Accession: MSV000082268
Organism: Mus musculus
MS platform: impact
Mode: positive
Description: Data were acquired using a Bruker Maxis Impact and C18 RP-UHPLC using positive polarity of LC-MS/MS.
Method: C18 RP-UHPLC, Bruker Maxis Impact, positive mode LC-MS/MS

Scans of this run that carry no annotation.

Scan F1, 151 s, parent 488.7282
**major** 120.0803
**moderate** 343.2094 255.1449
**minor** 459.2415 458.2367 359.1191 326.1830 288.0825 276.1343 272.1710 256.1491 244.0911 231.1124 229.1537 212.1367 205.0992 201.1240 191.1184 177.1011 175.1183 173.0567 158.0927 136.0738 129.0647 121.0835 102.0549 101.0712 70.0651

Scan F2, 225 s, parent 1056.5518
**major** 1056.5493 843.4412
**moderate** 844.4456 709.3853 625.3171 610.3160 496.2750 397.2064 284.1224
**minor** 926.4642 925.4567 845.4474 839.4269 838.4268 825.4318 712.3471 710.3878 626.3187 611.3188 560.3253 497.2764 497.2338 468.2794 398.2076 369.2119 285.1241 214.1174 186.1218

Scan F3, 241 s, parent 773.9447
**major** 480.2775 462.2669
**moderate** 481.2812 463.2708 355.2626 337.2520 126.0215
**minor** 499.2924 498.2869 482.2778 464.2675 450.2659 373.2724 356.2659 338.2559 319.2423 208.0627 161.1318 159.1152 147.1158

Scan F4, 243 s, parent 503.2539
**major** 272.1276
**moderate** 366.1694 273.1310 260.1277 138.0904
**minor** 367.1733 261.1306 154.0854 139.0933 107.0490

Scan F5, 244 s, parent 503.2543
**major** 274.1432 272.1278
**moderate** 399.2279 293.1857 275.1743 273.1310 168.1012 138.0904 107.0485
**minor** 400.2320 381.2162 380.1841 367.1725 366.1700 339.2078 294.1899 276.1767 275.1486 261.1299 260.1273 256.1328 233.1640 214.1221 180.1018 169.1046 166.0873 154.0862 150.0906

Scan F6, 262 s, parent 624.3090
**major** 622.0291
**minor** 558.0162 540.0060 477.9890 475.9934 393.9706

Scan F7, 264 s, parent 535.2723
**major** 462.2680 148.0028
**moderate** 502.2586 500.2156 484.2494 463.2703 413.2649 395.2558 337.2534
**minor** 520.2681 519.2287 518.2264 501.2184 485.2483 480.2781 464.2698 414.2679 410.2898 396.2606 359.2342 338.2538 319.2407 227.1437 209.1277 208.0629 199.1472 159.1147 126.0209

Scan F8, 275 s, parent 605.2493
**major** 480.1658
**moderate** 481.1706 462.1540 166.0852
**minor** 482.1749 463.1579 452.1758 410.1404 318.1289 315.0884 301.1479 180.1021 179.0328 167.0911

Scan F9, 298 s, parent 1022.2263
**major** 391.2841 373.2737 355.2631
**moderate** 392.2873 374.2771 356.2662
**minor** 818.5857 817.5830 393.2916 375.2781 357.2688 338.2553 337.2514 159.1162

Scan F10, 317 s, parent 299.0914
**major** 179.0335
**minor** 240.2296 180.0378 166.0875 154.0755 137.0211

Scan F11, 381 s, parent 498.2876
**major** 313.2735
**moderate** 314.2775 184.0736
**minor** 496.3076 495.3073 393.2383 326.2701 280.2654 239.2353 173.0204 155.0096 98.9836 88.0407

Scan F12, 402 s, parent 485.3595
**major** 485.3602
**moderate** 419.1753
**minor** 437.1885 401.1666 383.1648 313.2707
